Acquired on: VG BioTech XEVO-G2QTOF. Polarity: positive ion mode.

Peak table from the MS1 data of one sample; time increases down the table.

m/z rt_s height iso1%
181.047 149 5.6e2 -
139.038 149 5.5e2 -
517.144 149 6.6e2 -
327.106 149 6.2e2 -
181.050 149 5.1e2 -
110.019 149 5.7e2 -
337.091 150 7.7e2 -
135.044 150 4.3e2 -
179.032 150 4.2e2 -
169.048 151 4.6e2 -
117.056 151 5.0e2 -
235.060 151 7.0e2 -
353.085 151 5.2e2 -
117.054 151 4.6e2 -
182.982 152 4.8e2 -
421.162 152 4.3e2 -
212.068 153 5.7e2 -
213.075 153 9.7e2 -
128.950 153 4.4e2 -
209.153 153 6.2e2 -
281.097 154 8.9e2 -
180.101 154 5.0e2 -
141.958 154 5.4e2 -
213.079 155 6.4e2 -
444.185 155 5.6e2 46
387.156 155 4.4e2 -
135.101 155 1.1e3 -
207.101 156 6.8e2 -
345.134 156 6.2e2 -
499.146 157 5.4e2 16
182.982 157 4.4e2 -
259.063 158 4.4e2 -
501.138 158 5.0e2 -
273.056 158 4.5e2 -
258.133 158 1.3e3 12
691.191 158 1.3e3 40
519.149 158 7.8e2 -
186.956 159 5.4e2 -
747.163 159 4.8e2 -
206.040 159 6.9e2 -
747.152 159 5.6e2 -
454.175 159 4.3e2 43
518.144 159 7.2e2 -
691.170 159 5.3e2 -
726.236 159 5.0e2 -
1417.411 159 4.9e2 -
1417.388 159 9.8e2 84
735.656 159 9.2e2 -
354.117 159 5.1e2 -
803.158 159 6.6e2 -
224.127 159 1.2e3 -
736.157 159 8.6e2 -
1416.381 159 5.5e2 -
167.070 159 4.4e2 -
164.041 160 6.8e2 -
736.140 160 6.4e2 -
950.327 160 4.7e2 -
803.134 160 1.2e3 81
1417.364 160 7.6e2 -
735.648 160 6.3e2 -
499.115 160 1.1e3 -
708.181 160 1.0e3 -
736.655 160 6.3e2 -
165.090 160 4.3e2 -
205.118 160 7.2e2 -
500.126 160 5.2e2 -
1415.360 160 6.4e2 44
747.142 160 4.8e2 -
726.215 160 4.2e2 -
499.130 160 1.3e3 -
205.122 160 1.2e3 -
323.054 160 5.9e2 -
183.064 160 5.7e2 -
762.105 160 4.7e2 -
183.067 161 6.1e2 -
1417.431 161 4.7e2 69
763.120 161 4.5e2 -
706.173 161 8.5e2 -
706.190 161 5.1e2 -
803.124 161 8.3e2 -
495.229 161 6.4e2 -
181.050 161 4.7e2 -
1417.360 161 4.6e2 -
1116.200 161 4.5e2 -
499.125 161 1.2e3 -
356.106 161 1.1e3 -
1417.402 162 6.4e2 -
248.128 162 9.0e2 -
183.066 162 6.5e2 -
323.055 162 5.2e2 -
692.189 162 6.0e2 -
181.046 162 5.4e2 -
267.155 162 5.3e2 -
804.134 162 4.7e2 -
227.092 162 5.7e2 -
147.043 162 4.3e2 -
287.112 162 4.2e2 -
339.154 163 5.1e2 -
182.983 163 4.2e2 -
217.072 163 5.4e2 -
353.087 163 5.2e2 -
727.208 163 4.7e2 -
803.158 163 4.3e2 -
235.141 163 1.0e3 -
723.174 163 5.0e2 -
356.108 163 8.3e2 30
692.209 163 6.2e2 -
321.143 163 6.1e2 -
235.146 163 8.7e2 -
339.150 163 5.2e2 -
762.123 163 5.1e2 -
287.120 163 5.6e2 -
223.130 164 5.4e2 -
705.184 164 5.9e2 -
164.040 164 7.6e2 -
298.203 164 4.8e2 -
693.207 164 4.4e2 -
711.187 164 7.2e2 -
809.114 164 1.1e3 -
804.139 164 7.2e2 -
487.128 164 5.8e2 -
207.137 164 4.8e2 -
198.148 164 6.6e2 -
1419.366 164 5.9e2 -
487.115 164 5.3e2 -
619.245 164 5.1e2 -
251.137 164 6.0e2 -
748.157 164 5.9e2 -
1116.705 164 5.8e2 -
339.155 165 7.9e2 -
132.044 165 4.8e2 -
661.167 165 4.7e2 -
157.049 165 4.2e2 -
1089.735 165 1.1e3 92
346.138 165 9.0e2 -
1471.303 165 7.8e2 26
251.142 165 5.9e2 -
320.174 165 4.3e2 -
287.116 165 6.0e2 -
1090.226 165 5.9e2 -
762.615 165 5.3e2 29
735.657 165 1.1e3 -
1091.253 165 7.6e2 -
351.146 165 7.0e2 -
1089.748 165 1.2e3 79
298.201 165 9.9e2 -
737.164 165 6.9e2 -
519.141 165 6.2e2 -
320.170 165 5.0e2 -
693.195 165 9.5e2 -
1415.359 165 8.2e2 -
295.061 165 8.0e2 24
1117.203 165 7.7e2 -
1471.278 165 6.5e2 -
716.111 165 6.1e2 -
499.128 165 1.0e3 -
487.121 165 6.2e2 -
166.086 165 5.4e2 -
737.149 165 5.3e2 46
913.203 165 9.0e2 68
718.116 165 6.6e2 -
175.060 165 5.9e2 -
1116.205 166 1.2e3 -
727.213 166 7.3e2 -
157.048 166 6.1e2 -
274.065 166 5.8e2 -
559.108 166 5.1e2 60
734.649 166 4.3e2 -
1470.299 166 1.1e3 -
356.105 166 9.5e2 -
1471.326 166 6.4e2 59
1444.355 166 5.6e2 119
1090.771 166 7.9e2 -
499.112 166 5.0e2 -
735.147 166 7.4e2 -
559.112 166 4.9e2 -
1468.291 166 4.5e2 -
809.122 166 9.7e2 23
804.125 166 6.3e2 -
1089.776 166 5.8e2 -
1089.239 166 5.7e2 -
448.200 166 5.2e2 -
1416.395 166 4.8e2 -
296.188 166 4.6e2 -
801.118 166 4.6e2 -
754.263 166 4.9e2 -
352.150 166 4.5e2 -
718.128 166 5.9e2 -
658.153 166 5.6e2 -
166.089 166 5.0e2 -
1415.397 166 6.8e2 -
803.162 166 6.0e2 -
708.201 166 1.2e3 -
213.075 166 1.1e3 -
139.039 166 6.0e2 -
499.120 166 5.9e2 -
763.105 167 7.1e2 -
205.126 167 6.7e2 -
403.148 167 4.7e2 -
734.647 167 4.3e2 -
